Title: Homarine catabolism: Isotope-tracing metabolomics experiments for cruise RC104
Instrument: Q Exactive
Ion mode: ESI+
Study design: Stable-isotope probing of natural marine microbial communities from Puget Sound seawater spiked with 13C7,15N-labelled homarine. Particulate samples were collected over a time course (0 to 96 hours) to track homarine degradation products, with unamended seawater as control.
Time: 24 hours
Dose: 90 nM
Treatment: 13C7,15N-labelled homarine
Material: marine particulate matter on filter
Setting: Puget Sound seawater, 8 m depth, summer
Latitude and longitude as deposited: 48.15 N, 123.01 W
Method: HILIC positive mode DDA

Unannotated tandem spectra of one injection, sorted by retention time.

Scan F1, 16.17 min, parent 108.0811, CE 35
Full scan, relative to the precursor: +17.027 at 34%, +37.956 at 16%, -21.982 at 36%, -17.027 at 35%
52.2462:2 62.2325:2 67.6352:1 69.2977:2 72.3830:1 72.6337:2 73.4306:2 92.6810:2 99.7775:1 108.0812:100

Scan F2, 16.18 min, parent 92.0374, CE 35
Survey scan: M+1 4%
52.0190:100 54.0742:9 59.0118:8 65.0268:16 69.0535:9 69.0869:8 71.9087:9 73.9416:10 82.9552:8

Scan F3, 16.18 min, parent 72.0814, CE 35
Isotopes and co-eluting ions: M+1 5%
55.0550:20 56.0503:1 57.0581:7 72.0815:100

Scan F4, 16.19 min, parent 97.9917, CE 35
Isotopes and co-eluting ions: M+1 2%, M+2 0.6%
56.9656:100

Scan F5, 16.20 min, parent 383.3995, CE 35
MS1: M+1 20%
109.0140:54 117.0171:59 128.9536:87 152.0172:58 226.0059:98 270.9339:65 272.8653:100 357.8709:65

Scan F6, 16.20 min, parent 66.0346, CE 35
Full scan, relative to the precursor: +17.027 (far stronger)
62.8831:3 63.9847:3 66.0346:100

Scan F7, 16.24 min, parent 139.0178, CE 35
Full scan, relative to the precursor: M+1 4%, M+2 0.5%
56.9655:100 57.9872:7 62.9697:7 70.0536:8 72.9577:8 73.0784:8 97.9917:19 116.0023:10 134.0128:10

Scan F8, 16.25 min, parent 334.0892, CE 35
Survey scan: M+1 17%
128.9536:24 204.9008:6 214.1346:50 214.1473:13 222.9108:6 270.0480:5 286.0418:13 288.0574:100 304.0518:8 306.0679:86 308.8848:6 310.9145:13 311.0732:15 329.0841:11

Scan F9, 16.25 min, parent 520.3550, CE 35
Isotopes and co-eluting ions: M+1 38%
78.9784:51 89.9640:58 207.9039:60 251.0469:83 271.7929:86 309.3740:52 346.9803:62 363.1734:100 419.2355:99

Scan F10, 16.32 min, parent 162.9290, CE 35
55.0551:4 57.0707:12 62.9825:9 83.0862:2 89.0603:14 101.0966:4 105.0340:8 107.0706:5 121.9582:3 136.9500:100 139.9685:2 154.9605:5 162.9293:14

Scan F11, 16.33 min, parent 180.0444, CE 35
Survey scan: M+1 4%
56.9656:57 85.0345:3 97.9917:20 116.0022:51 134.0126:100 139.0180:5 152.0232:24 156.9869:5 157.0286:12 174.9849:30 175.0397:3

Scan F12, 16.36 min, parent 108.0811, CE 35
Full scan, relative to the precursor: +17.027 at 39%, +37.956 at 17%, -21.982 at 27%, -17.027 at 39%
51.1444:2 53.3034:2 69.2460:2 69.3181:2 72.2969:2 72.9342:2 75.4741:2 82.1850:2 82.7822:2 86.3474:2 108.0812:100

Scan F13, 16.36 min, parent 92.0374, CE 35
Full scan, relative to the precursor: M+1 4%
52.0190:100 61.2867:12 65.0268:21 66.3222:11

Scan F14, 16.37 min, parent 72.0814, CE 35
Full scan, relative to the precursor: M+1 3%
55.0550:20 56.0503:1 57.0581:6 72.0815:100

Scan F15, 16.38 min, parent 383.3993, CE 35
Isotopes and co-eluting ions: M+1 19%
78.9440:11 95.0693:14 128.9537:21 216.1880:100 225.0914:12 227.9026:13 237.1915:15 274.8424:12 379.8647:16

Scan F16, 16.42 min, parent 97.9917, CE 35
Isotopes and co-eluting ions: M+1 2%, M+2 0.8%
56.9656:100

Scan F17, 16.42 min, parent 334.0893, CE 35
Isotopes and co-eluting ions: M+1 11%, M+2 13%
128.9537:26 218.7560:13 246.0103:6 264.0208:5 270.0470:7 286.0427:12 288.0574:100 304.0523:5 306.0682:76 308.8847:8 310.9149:13 311.0733:13 324.0794:6 329.0848:8

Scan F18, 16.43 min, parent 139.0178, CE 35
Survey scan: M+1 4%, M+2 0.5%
50.9499:7 56.9656:100 72.0003:7 116.0023:20 134.0125:15

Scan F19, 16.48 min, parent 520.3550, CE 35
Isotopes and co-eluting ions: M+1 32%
73.9228:32 78.9643:37 128.9539:60 170.0526:31 220.1754:100 220.1875:55 227.0803:32 251.0472:68 260.7495:30 307.1093:55 363.1721:95 411.7064:38 419.2355:92 520.3497:46

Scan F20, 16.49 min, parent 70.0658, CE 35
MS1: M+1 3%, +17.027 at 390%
53.0394:8 68.0502:2 70.0659:100

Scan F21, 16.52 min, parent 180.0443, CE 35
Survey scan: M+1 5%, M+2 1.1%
50.0320:2 56.9656:55 70.0723:3 74.9759:3 97.9919:25 116.0022:61 123.1029:2 134.0126:100 139.0180:7 145.1334:2 152.0232:24 156.9870:6 157.0287:14 174.9851:27

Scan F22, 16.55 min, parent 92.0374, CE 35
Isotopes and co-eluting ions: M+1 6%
52.0190:100 53.0276:11 65.0267:18 66.0220:15 72.9157:10 92.0373:14

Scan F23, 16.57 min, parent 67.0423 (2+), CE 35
61.6170:100 67.0424:82 72.5930:90 79.8832:79 80.1300:76 82.6679:82 86.7010:74 94.8387:75 105.9778:79 123.6836:74

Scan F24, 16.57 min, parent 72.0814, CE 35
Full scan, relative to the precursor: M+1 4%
55.0550:21 56.0503:1 57.0581:7 72.0815:100

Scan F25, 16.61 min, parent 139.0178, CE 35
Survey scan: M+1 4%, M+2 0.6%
56.9656:100 70.0811:10 97.9917:15 104.0179:8 116.0024:15 127.0486:9 134.0128:17

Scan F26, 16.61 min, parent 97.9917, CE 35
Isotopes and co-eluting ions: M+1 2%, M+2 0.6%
56.9656:100

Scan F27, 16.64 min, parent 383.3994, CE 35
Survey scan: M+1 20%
56.9007:56 56.9289:51 60.0822:51 78.9760:64 88.1167:51 110.9183:58 128.9539:88 184.9402:52 202.9220:100 233.9209:54 256.1433:53 272.8639:65 292.3367:55 301.9807:69

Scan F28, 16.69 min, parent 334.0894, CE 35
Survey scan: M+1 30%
128.9538:28 214.1365:35 214.1497:18 216.9839:5 222.9111:6 270.0488:6 286.0421:9 288.0576:100 304.0529:9 306.0682:82 308.8863:8 310.9157:17 311.0422:5 311.0738:17

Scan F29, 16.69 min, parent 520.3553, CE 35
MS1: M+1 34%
77.9508:19 128.9534:21 170.0643:17 218.8253:100 251.0469:51 319.0411:20 363.1717:47 453.9906:20 454.0748:20

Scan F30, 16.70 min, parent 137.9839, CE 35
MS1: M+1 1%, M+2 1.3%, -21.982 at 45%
88.0715:25 95.0609:37 96.9578:100 111.0748:22 114.9682:58

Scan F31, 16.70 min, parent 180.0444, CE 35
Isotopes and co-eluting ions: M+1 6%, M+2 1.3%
56.9656:62 75.8845:2 75.8876:3 79.0546:3 86.9494:2 97.9919:23 116.0022:61 126.1018:3 134.0126:100 139.0178:4 152.0232:30 156.9867:9 157.0285:11 174.9849:40

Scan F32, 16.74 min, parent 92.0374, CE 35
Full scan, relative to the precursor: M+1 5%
52.0190:100 54.0291:13 65.0267:21 66.3947:16 66.4266:13 69.2599:11 75.2336:13 84.5149:11 90.4842:12

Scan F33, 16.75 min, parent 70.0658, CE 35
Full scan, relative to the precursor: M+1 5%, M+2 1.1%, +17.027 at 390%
53.0394:8 68.0502:2 70.0659:100

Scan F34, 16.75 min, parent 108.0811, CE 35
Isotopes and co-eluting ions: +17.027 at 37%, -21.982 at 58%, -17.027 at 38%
51.8945:2 63.9807:2 108.0812:100

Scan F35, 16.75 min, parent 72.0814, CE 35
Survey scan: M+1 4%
55.0550:20 56.0503:1 57.0581:6 72.0815:100

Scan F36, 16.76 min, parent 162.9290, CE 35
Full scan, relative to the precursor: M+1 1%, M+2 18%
55.0551:4 57.0707:10 62.9825:8 83.0861:2 89.0603:16 101.0965:5 105.0339:9 107.0707:4 121.9581:3 136.9499:100 139.9685:2 154.9605:5 162.9292:16

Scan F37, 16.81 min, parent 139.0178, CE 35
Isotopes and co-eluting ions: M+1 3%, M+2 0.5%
56.9656:100 79.0594:8 89.9740:7 97.9921:9 109.1118:8 113.8954:9 116.0018:12 134.0129:14 136.8935:8

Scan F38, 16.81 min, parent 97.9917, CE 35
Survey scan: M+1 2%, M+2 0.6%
56.9656:100

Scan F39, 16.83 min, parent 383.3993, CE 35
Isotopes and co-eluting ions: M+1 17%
72.9550:72 92.0302:61 123.9282:63 128.9536:100 175.9268:68 185.1849:65 228.2515:65 272.8633:83 307.2861:80 324.1745:79

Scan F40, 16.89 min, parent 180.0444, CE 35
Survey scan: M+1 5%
56.9656:57 95.8823:2 97.9918:19 116.0022:54 124.0632:2 134.0126:100 139.0179:2 142.8331:2 152.0232:25 156.9870:10 157.0285:15 159.0521:4 169.8432:3 174.9850:38

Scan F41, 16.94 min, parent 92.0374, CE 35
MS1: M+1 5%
52.0190:100 53.8226:13 65.0268:18 68.6450:14 69.5872:14 69.6786:14 72.6640:17 72.6703:14 72.6760:20 85.2423:11

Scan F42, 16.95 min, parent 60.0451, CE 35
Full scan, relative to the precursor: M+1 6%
60.0452:100 60.0582:20 60.0645:60

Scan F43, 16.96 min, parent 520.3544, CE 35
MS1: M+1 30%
64.0261:33 64.0404:47 100.0733:35 128.9536:35 219.2301:35 244.1324:32 251.0469:73 270.9849:43 285.1969:41 307.1093:93 363.1718:100 383.1575:40 419.2332:51 475.2977:69

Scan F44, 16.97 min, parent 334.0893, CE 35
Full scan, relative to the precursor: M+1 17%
56.9656:4 95.0968:4 128.9536:21 196.8514:3 270.0477:8 286.0425:9 288.0574:100 292.9048:5 304.0519:6 306.0678:62 308.8860:6 310.9171:14 311.0741:8 329.0842:8

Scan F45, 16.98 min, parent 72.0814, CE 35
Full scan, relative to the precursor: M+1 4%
53.0394:1 55.0550:20 56.0503:1 57.0581:6 72.0815:100

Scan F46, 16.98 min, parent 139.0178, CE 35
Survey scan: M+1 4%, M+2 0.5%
56.9656:100 73.0885:9 96.0569:8 97.9918:18 106.1043:9 113.0344:8 116.0021:18 130.9742:8

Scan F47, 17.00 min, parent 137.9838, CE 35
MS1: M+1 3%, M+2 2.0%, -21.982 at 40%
62.9485:38 95.0608:67 96.9577:100 114.9681:59

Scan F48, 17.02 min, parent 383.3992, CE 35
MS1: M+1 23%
66.8812:46 67.0044:43 126.9805:38 128.9538:100 221.8663:42 317.7539:57

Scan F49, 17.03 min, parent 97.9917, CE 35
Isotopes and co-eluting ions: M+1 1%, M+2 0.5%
56.9656:100

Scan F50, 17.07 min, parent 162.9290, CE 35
55.0550:4 57.0707:10 62.9825:9 83.0860:3 89.0603:14 101.0965:3 105.0339:9 107.0707:4 121.9580:3 136.9499:100 139.9684:2 154.9604:5 162.9291:14

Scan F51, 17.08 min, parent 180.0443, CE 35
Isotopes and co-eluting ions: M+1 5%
52.0127:3 56.9656:58 71.0443:2 87.0091:2 97.9918:18 116.0022:56 134.0126:100 139.0181:6 152.0231:26 152.8480:3 156.9869:12 157.0286:11 167.1067:3 174.9851:37

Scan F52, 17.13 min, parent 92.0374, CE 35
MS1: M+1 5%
52.0190:100 54.0765:11 61.8897:11 65.0267:23

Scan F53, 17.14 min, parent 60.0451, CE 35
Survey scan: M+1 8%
60.0452:100 60.0582:18 60.0645:52

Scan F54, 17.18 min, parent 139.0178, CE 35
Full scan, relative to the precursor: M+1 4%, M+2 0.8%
56.9656:100 97.9918:17 98.0969:10 103.9075:7 116.0021:9 130.0896:8

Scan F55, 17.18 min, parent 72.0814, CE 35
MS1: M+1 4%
53.0394:1 55.0550:21 56.0503:1 57.0581:7 72.0815:100

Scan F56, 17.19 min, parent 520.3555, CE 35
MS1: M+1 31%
52.9197:33 66.0588:34 116.1184:30 166.1995:31 182.0591:30 251.0469:73 284.7817:33 307.1092:45 340.2921:32 363.1710:100 410.0099:33 419.2357:70 475.2971:71 520.3544:38

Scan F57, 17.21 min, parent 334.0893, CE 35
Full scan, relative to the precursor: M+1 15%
128.9536:34 222.9115:6 234.8757:5 234.9945:5 270.0483:6 286.0427:12 288.0575:100 292.9029:5 304.0526:10 306.0683:84 308.8862:5 310.9163:20 311.0740:15 329.0847:8

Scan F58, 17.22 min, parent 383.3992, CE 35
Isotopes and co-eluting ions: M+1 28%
62.9523:50 64.0257:54 69.9297:49 79.0578:64 96.9614:49 110.8464:47 110.8788:57 127.8894:47 128.9537:100 142.0622:66 193.1123:56 270.8373:52 317.1616:74

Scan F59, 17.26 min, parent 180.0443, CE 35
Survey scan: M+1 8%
56.9656:57 97.9919:20 116.0022:49 120.0811:3 134.0126:100 139.0180:6 152.0231:26 152.1070:3 156.9867:10 157.0286:13 174.9848:30 175.0389:2

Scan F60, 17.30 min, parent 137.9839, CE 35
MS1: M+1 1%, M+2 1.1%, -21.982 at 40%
95.0608:71 96.9577:100 114.9682:72

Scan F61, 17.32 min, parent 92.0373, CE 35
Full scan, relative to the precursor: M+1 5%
52.0190:100 66.6119:21 66.6144:12 69.4400:12 72.3627:13 72.4913:14 74.1263:12 78.9503:14 82.5995:11 82.6346:12 84.5951:13 89.1164:11

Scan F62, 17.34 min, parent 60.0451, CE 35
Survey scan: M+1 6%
60.0452:100 60.0582:14 60.0645:42

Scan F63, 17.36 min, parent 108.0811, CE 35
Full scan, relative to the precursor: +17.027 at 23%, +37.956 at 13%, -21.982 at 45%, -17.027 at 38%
78.9230:2 80.8869:2 89.1248:2 108.0811:100

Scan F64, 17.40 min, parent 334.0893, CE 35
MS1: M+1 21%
128.9537:40 216.9843:5 226.9616:6 226.9754:5 270.0470:5 286.0425:15 288.0576:100 292.9038:7 304.0529:5 306.0683:77 308.8861:7 310.9155:28 311.0746:10 329.0844:10

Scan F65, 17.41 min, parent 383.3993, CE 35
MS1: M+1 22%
79.0026:80 79.0353:72 81.0764:65 86.8849:61 154.1745:65 162.8202:69 193.1343:100 222.9100:67 254.2241:64 256.2493:64 263.7878:81 379.7214:99

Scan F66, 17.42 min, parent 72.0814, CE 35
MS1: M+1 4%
53.0394:1 55.0550:21 56.0502:1 57.0581:6 72.0815:100

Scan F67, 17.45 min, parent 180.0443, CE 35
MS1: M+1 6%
56.9656:60 61.9495:2 75.9079:3 79.0740:2 82.8704:2 97.9918:19 116.0022:54 134.0126:100 139.0184:4 152.0230:28 156.9750:2 156.9868:15 157.0284:12 174.9849:47

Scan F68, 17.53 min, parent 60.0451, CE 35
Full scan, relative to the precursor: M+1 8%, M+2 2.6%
60.0452:100 60.0645:35

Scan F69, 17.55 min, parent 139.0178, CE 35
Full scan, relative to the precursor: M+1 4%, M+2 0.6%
54.9660:7 56.9656:100 97.9919:14 116.0023:15

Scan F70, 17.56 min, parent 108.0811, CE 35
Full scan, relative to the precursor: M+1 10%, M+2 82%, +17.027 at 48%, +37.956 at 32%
55.0203:2 78.9866:2 79.1118:2 86.9503:2 108.0811:100

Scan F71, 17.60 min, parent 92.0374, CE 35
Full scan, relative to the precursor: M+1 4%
52.0190:100 59.4425:13 66.5346:14 69.2715:17 69.3281:19 72.1742:13 72.2224:15 75.4891:17 77.0919:15 79.4670:14 86.3952:15

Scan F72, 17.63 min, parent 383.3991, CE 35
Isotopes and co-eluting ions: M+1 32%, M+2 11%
68.0302:10 90.0886:11 193.1341:17 214.1421:50 214.1551:100

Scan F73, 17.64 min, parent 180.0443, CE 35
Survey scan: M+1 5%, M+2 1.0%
52.0269:2 56.9656:45 66.9006:2 92.8567:2 97.9918:19 116.0022:46 120.0807:3 134.0126:100 139.0177:4 152.0231:25 156.9867:16 157.0285:12 174.9850:44 175.0395:3

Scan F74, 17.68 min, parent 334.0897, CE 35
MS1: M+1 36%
78.8949:4 128.9536:32 222.9119:5 224.7874:5 246.0110:5 270.0475:9 286.0422:10 288.0575:100 292.9046:5 304.0529:8 306.0679:93 310.9158:25 311.0735:11 329.0846:12

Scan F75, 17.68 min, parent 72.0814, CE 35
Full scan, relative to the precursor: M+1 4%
53.0393:1 55.0550:21 56.0502:1 57.0581:7 72.0815:100

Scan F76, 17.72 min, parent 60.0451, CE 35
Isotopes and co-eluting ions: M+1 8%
60.0451:100 60.0645:28

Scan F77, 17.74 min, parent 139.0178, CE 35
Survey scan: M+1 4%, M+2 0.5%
56.9656:100 97.9918:19 111.0918:9 116.0023:9 123.9669:7 134.0124:12

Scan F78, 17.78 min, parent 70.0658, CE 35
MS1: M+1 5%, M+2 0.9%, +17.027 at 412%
53.0394:8 68.0502:2 70.0658:100

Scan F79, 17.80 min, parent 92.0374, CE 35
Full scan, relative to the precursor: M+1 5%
52.0178:13 52.0190:100 62.1462:12 64.3733:12 65.0267:20 66.7067:14 66.7689:13 69.2701:13 71.2608:15 85.6645:13

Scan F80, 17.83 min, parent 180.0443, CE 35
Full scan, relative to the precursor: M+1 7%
56.9656:48 67.0183:2 97.9918:23 116.0021:51 134.0125:100 139.0182:6 152.0231:26 156.9869:13 157.0284:15 174.9849:45

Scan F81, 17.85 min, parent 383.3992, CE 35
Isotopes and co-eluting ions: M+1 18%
67.0328:69 119.9668:64 146.0027:78 193.1341:100 226.9939:85 227.0063:100 227.9099:70

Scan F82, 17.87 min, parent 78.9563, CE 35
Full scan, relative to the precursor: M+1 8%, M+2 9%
61.6219:46 63.9984:81 69.3979:59 69.5143:47 72.3826:52 72.5434:51 72.6575:49 75.6004:44 75.6615:54 78.9562:100

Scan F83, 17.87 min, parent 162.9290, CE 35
55.0550:3 57.0707:12 62.9825:9 83.0861:3 89.0603:13 101.0965:4 105.0339:9 107.0706:4 121.9581:3 136.9499:100 154.9604:4 162.9291:14

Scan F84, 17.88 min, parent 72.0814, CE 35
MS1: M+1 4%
55.0550:21 56.0503:1 57.0581:7 72.0815:100

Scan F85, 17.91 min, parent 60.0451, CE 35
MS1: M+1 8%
60.0452:100 60.0645:22

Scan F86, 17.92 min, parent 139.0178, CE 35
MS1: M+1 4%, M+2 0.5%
56.9656:100 61.9822:8 97.9917:18 99.9699:8 101.9367:8 116.0023:21 134.0128:18

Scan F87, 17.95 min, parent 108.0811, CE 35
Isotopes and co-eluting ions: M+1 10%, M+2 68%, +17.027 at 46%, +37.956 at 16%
78.9922:3 80.0268:2 108.0812:100

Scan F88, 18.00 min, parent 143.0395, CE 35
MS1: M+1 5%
69.0573:3 72.0815:7 97.0081:17 100.1126:9 103.8532:4 120.0238:100 126.8653:4 138.0344:12 143.0399:7

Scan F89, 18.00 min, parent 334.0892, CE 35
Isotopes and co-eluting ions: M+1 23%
56.9655:5 128.9537:36 222.0453:12 270.0469:5 277.1607:5 286.0417:11 288.0574:100 292.9037:7 304.0517:9 306.0681:92 308.8852:6 310.9153:26 311.0737:15 329.0837:12

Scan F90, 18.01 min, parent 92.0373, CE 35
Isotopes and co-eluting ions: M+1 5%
52.0190:100 64.0553:13 64.0622:13 72.0857:15 92.0374:15

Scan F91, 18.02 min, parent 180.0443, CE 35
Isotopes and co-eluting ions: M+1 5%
51.9883:2 56.9656:48 97.9919:14 116.0022:55 134.0126:100 139.0182:6 152.0231:28 156.9753:3 156.9868:14 157.0287:12 159.8382:2 174.9850:44 174.9976:7 175.0391:5
